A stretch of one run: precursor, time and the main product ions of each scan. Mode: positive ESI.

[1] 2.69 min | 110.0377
42.036 100
44.994 86
45.949 86
47.932 86
49.062 86
50.988 86
55.032 100
56.056 100
66.035 100
66.895 86
69.048 86
70.968 86
74.935 86
75.985 86
77.066 86
80.060 86
81.050 100
83.063 100
87.901 86
88.045 86
89.023 86
91.062 86

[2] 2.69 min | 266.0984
45.033 4
73.031 4
83.032 4
130.164 4
136.065 100
137.075 4
148.068 7
150.057 4
266.100 4

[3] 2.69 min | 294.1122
113.045 14
136.065 100

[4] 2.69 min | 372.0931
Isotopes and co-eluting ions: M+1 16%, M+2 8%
136.065 100

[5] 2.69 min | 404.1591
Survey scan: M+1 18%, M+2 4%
136.067 100
268.116 19

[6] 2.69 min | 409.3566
125.003 4
136.067 100
268.118 28

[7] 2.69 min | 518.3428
67.055 5
86.098 22
98.989 5
104.109 11
136.067 63
145.057 11
146.984 41
157.168 5
159.070 11
179.908 5
184.081 58
228.940 5
234.925 5
262.961 5
268.114 22
286.033 5
302.309 5
311.294 5
313.285 53
335.264 11
459.270 100
508.396 22

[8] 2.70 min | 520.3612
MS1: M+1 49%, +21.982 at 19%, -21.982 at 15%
136.065 4
184.081 100

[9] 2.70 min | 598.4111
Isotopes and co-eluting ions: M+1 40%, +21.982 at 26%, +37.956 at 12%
86.098 4
104.109 69
184.077 85
580.401 17
598.415 100

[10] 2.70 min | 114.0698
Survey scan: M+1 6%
43.031 14
44.051 100

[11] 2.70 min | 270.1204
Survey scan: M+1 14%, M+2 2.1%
136.065 100
137.067 29
138.069 17

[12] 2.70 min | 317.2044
67.056 7
76.023 7
81.069 16
87.027 7
93.070 9
95.086 9
97.013 14
113.043 9
119.085 11
133.106 9
136.065 100
137.069 32
138.073 14
147.083 21
149.137 11
196.176 56
237.136 13
254.169 47
271.195 9
272.179 20
300.182 11
317.203 11

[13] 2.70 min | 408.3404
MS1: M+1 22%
60.082 10
86.100 43
125.003 37
136.064 2
166.067 3
184.079 30
408.340 100

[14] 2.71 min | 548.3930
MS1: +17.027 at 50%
86.096 5
104.109 61
114.074 5
125.002 5
164.010 8
184.079 100
185.087 5
361.283 5
385.296 5
407.267 10
425.293 5
443.283 5
505.258 10
530.376 13
548.396 92

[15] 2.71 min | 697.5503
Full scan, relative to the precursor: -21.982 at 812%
156.013 4
169.061 4
172.102 4
173.931 4
177.079 4
184.077 8
184.971 4
187.986 4
199.143 4
260.215 4
265.108 4
273.275 4
273.975 4
279.165 4
309.298 8
472.449 8
488.091 8
514.192 8
514.489 12
548.386 12
638.484 46
697.549 100

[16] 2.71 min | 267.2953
69.036 5
71.050 5
99.046 14
117.059 9
134.040 8
136.065 93
137.074 5
151.071 100
177.079 11

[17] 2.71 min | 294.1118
136.067 100

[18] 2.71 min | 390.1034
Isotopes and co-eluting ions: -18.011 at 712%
97.027 5
136.064 100
390.100 5

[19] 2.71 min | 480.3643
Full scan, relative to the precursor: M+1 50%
57.036 2
71.086 2
85.069 2
86.101 10
96.923 2
104.108 32
125.003 4
136.062 4
152.064 2
166.072 2
181.030 6
184.076 6
240.108 13
265.257 2
308.311 4
339.309 25
462.368 2
480.360 100

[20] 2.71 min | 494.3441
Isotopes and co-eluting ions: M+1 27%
184.079 100

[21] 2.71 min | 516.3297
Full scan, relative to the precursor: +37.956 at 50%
40.973 9
86.101 9
104.082 9
107.092 9
119.085 17
129.053 9
137.865 9
139.165 17
143.011 9
146.989 26
149.103 9
157.084 9
164.017 9
179.801 9
185.135 9
186.826 9
198.133 9
311.259 26
361.291 83
394.908 17
457.248 100
516.323 35

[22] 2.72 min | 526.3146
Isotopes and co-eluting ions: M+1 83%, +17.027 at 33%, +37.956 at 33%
44.049 5
67.054 5
89.062 5
93.073 5
104.107 11
105.110 5
107.089 5
133.100 5
184.083 11
185.087 8
186.085 8
268.119 5
354.318 5
377.799 5
385.291 100
411.863 5
457.254 11
508.361 5

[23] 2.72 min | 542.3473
104.105 8
136.065 100
184.081 29
349.144 8
385.282 12
389.143 16
407.162 78
483.269 12
526.403 8
542.344 12

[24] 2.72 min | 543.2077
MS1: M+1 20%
136.065 100
276.098 6
390.139 9
407.159 6
408.152 80

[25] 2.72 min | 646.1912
136.065 100
390.153 7
407.148 7
408.144 37
511.131 62
543.208 7
626.200 7
646.195 7

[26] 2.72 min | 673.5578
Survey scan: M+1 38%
184.079 100
235.955 6
511.144 6
590.135 6
673.562 11

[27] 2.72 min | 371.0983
112.052 8
119.039 4
136.065 100
190.028 5

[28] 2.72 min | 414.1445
112.053 4
136.067 100
414.139 4

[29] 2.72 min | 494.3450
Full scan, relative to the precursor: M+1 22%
184.081 100

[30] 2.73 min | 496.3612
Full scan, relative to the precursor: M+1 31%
184.079 100

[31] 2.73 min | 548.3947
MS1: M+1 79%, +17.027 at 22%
104.108 34
184.081 100
496.354 5
530.386 8
548.392 34

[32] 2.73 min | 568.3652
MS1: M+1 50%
86.095 4
104.112 37
184.081 100
548.389 6
550.349 9
568.367 57

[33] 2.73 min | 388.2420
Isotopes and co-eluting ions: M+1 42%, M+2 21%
83.050 26
97.012 26
101.062 40
119.090 13
129.060 53
132.000 13
136.069 40
137.054 13
138.068 13
147.069 13
149.058 13
151.060 13
174.840 26
210.198 100
251.162 40
252.181 26
268.185 66
280.183 26
285.221 40
286.207 26
371.218 26
388.240 26

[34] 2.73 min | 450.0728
97.031 6
136.064 100
210.192 6
297.003 6
318.027 6

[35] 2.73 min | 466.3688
60.085 5
86.100 24
104.109 100
125.006 7
125.132 5
166.065 7
181.034 18
184.076 22
240.110 30
294.326 8
312.343 5

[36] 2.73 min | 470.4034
85.033 8
104.114 12
136.067 12
145.053 8
166.070 8
184.081 8
466.356 100

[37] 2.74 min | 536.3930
86.099 9
104.111 59
147.071 9
184.081 100
281.064 27
415.058 9
503.127 5
518.385 18
536.397 79

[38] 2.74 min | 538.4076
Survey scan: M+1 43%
86.099 7
104.109 100
147.073 5
184.077 84
281.066 9
283.056 5
417.050 5
520.390 16
536.387 15
538.410 80

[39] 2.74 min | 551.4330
86.098 6
104.111 77
105.113 16
184.079 100
185.082 22
533.403 23
538.413 5

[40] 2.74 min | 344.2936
57.072 8
78.074 8
81.876 8
85.031 100
86.100 15
88.042 8
98.989 30
106.087 8
121.857 8
128.075 8
133.077 8
144.117 15
147.066 8
154.851 8
199.181 8
215.043 8
227.187 8
241.221 8
261.157 8
274.288 8
305.961 8
327.090 8

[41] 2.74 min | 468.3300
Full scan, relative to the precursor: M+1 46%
86.100 6
104.108 9
125.002 12
135.088 6
136.064 70
184.077 100
185.087 6
240.112 6
294.328 6
327.294 6
466.341 73

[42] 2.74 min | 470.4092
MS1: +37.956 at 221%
44.050 17
52.996 17
71.031 17
85.029 34
86.100 17
104.111 17
105.006 17
115.923 17
136.067 68
177.049 17
184.079 68
185.080 34
186.094 17
204.912 17
241.064 17
256.911 17
275.246 17
276.116 17
292.796 34
408.169 34
468.358 51
470.410 100

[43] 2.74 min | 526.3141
44.053 6
81.074 6
104.111 71
105.114 28
106.112 6
107.090 6
184.079 100
185.083 49
186.085 13
327.215 6
385.290 65
441.899 6
508.395 13

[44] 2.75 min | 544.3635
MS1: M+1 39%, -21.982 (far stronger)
104.109 28
184.081 100
485.279 5
544.361 30

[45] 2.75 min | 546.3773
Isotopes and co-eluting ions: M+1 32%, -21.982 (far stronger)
86.099 6
104.111 28
136.062 4
184.077 100
185.089 6
186.085 4
485.288 4
487.299 14
528.361 10
544.351 8
546.373 31

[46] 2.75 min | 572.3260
56.050 5
86.097 9
104.106 14
118.045 5
136.069 100
137.067 5
150.165 5
154.166 5
169.020 5
184.079 48
184.978 5
194.851 5
200.864 5
208.795 5
222.220 5
236.082 5
236.975 5
262.061 83
286.946 9
364.379 9
546.379 14
554.375 9

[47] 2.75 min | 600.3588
60.082 6
86.097 6
104.109 30
184.083 15
202.985 6
262.061 100
339.311 6
420.057 6
444.799 6
572.064 6
582.423 9
600.359 52

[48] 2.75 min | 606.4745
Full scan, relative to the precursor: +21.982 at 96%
60.084 5
86.094 2
104.109 50
136.064 2
146.154 2
184.079 48
187.216 2
217.749 2
227.172 2
229.223 2
234.825 2
238.872 2
254.910 2
256.202 2
257.004 2
258.818 2
262.061 7
278.184 2
372.743 5
588.459 18
600.355 13
606.479 100

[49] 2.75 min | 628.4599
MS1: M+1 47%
104.109 46
105.113 5
133.085 2
136.957 2
166.068 5
184.081 55
185.080 5
185.895 2
188.861 2
216.124 2
218.016 2
239.252 2
258.129 2
262.061 5
285.289 2
288.052 2
344.073 5
362.108 10
588.449 5
606.459 22
610.449 12
628.466 100

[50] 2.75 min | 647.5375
89.998 7
95.914 7
97.987 7
104.115 7
136.065 43
137.069 7
142.824 7
161.864 7
184.083 100
187.924 7
188.217 7
198.038 7
205.018 7
225.063 7
254.780 7
295.706 7
312.313 7
512.113 42
513.125 22
610.452 15
628.448 94
647.534 22

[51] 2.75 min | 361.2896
40.907 50
55.930 50
63.079 100
69.071 50
81.112 50
92.095 50
105.071 50
106.870 50
119.088 50
121.107 50
129.071 50
133.079 50
145.084 50
147.834 50
150.077 50
162.821 50
177.004 50
178.875 50
203.091 50
206.904 50
241.090 50
242.288 100

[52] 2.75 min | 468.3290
86.097 5
104.111 6
136.067 38
184.083 100

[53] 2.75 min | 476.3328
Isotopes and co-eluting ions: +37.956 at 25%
49.962 14
52.927 14
79.972 14
80.953 14
89.063 29
110.008 14
110.936 14
136.067 43
137.156 14
140.131 14
150.175 14
162.199 29
168.801 14
180.954 14
184.079 100
190.918 14
206.222 14
207.104 14
208.202 14
209.091 29
459.290 29
476.333 43

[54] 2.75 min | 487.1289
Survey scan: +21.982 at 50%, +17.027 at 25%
59.050 16
76.054 16
82.057 16
99.057 31
107.869 16
118.863 16
136.072 16
140.020 31
150.812 16
151.055 62
155.031 47
177.138 16
184.083 100
185.047 47
189.022 31
213.023 62
228.054 31
311.083 31
339.081 62
341.320 62
384.077 31
482.379 31

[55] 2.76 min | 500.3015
91.056 16
95.088 16
119.090 16
121.098 16
129.058 16
131.094 24
134.170 8
135.090 8
136.042 8
142.898 8
145.109 8
147.117 8
149.135 16
153.920 8
159.121 16
185.146 16
211.157 16
267.217 16
324.746 16
340.861 16
359.271 100
481.457 16

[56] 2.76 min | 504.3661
67.053 12
81.072 18
95.090 12
123.079 12
129.058 12
132.087 6
133.088 6
136.070 6
143.920 6
149.073 6
151.062 12
185.045 12
339.078 24
359.276 24
361.285 12
362.295 12
363.302 92
367.067 18
384.099 24
412.113 12
445.291 18
504.366 100

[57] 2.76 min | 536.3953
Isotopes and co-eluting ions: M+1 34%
104.109 94
147.069 10
184.079 100
281.066 22
299.068 5
341.035 5
363.291 5
415.046 11
503.120 5
504.366 5
518.391 13
519.159 5
536.390 95

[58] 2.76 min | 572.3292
44.922 7
86.097 13
104.109 27
113.917 7
134.003 7
136.065 100
137.074 7
142.066 7
142.831 7
147.066 7
168.867 7
184.079 49
186.161 7
191.105 7
192.902 7
262.064 100
281.061 20
323.001 13
341.037 13
518.378 33
536.383 59
554.040 13

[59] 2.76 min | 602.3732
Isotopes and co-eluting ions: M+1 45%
104.108 89
136.062 25
138.886 12
140.028 12
143.933 12
179.821 12
182.084 12
184.087 25
209.118 12
221.194 12
226.237 12
237.804 12
241.117 12
262.059 90
263.057 25
264.072 38
275.127 12
285.816 12
292.998 12
540.489 25
544.351 100
572.061 25

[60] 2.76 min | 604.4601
65.013 20
66.075 20
104.109 100
110.946 20
118.909 20
143.085 20
161.907 20
174.921 20
184.075 60
184.994 20
200.084 20
207.115 40
258.023 20
262.057 40
264.077 20
265.959 20
271.896 20
485.300 40
544.384 40
546.373 40
602.454 40
604.467 100

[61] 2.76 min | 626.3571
104.111 100
184.077 93
266.111 6
288.054 6
344.081 10
362.097 36
443.380 6
608.447 20

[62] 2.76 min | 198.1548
42.905 25
50.952 25
52.015 25
69.075 25
70.987 25
74.936 100
83.095 50
87.034 50
96.080 25
96.965 25
98.976 50
100.081 50
109.093 25
111.066 25
115.965 25
117.158 25
121.877 25
148.991 25
152.012 25
169.013 25
179.878 25
182.162 25

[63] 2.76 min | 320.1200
41.985 33
43.939 33
53.026 33
77.032 67
86.010 33
97.068 33
105.049 33
116.016 33
119.048 33
130.051 33
132.085 67
133.067 33
136.065 33
142.821 33
143.037 33
158.084 33
160.037 33
161.030 33
171.034 33
174.045 100
189.041 100
200.062 67

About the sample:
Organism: Homo sapiens
Mass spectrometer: ABI Sciex 6600 TripleTOF
Study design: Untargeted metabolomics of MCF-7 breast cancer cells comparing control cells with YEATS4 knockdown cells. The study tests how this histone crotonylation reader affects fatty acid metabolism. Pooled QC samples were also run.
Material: breast cancer cells
Strain: MCF-7
Genotype: YEATS5 knockdown
Run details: sample source: MCF-7 cell; chromatography: Reversed phase; ACQUITY UPLC BEH Amide (100 x 2.1mm,1.7um)
Project: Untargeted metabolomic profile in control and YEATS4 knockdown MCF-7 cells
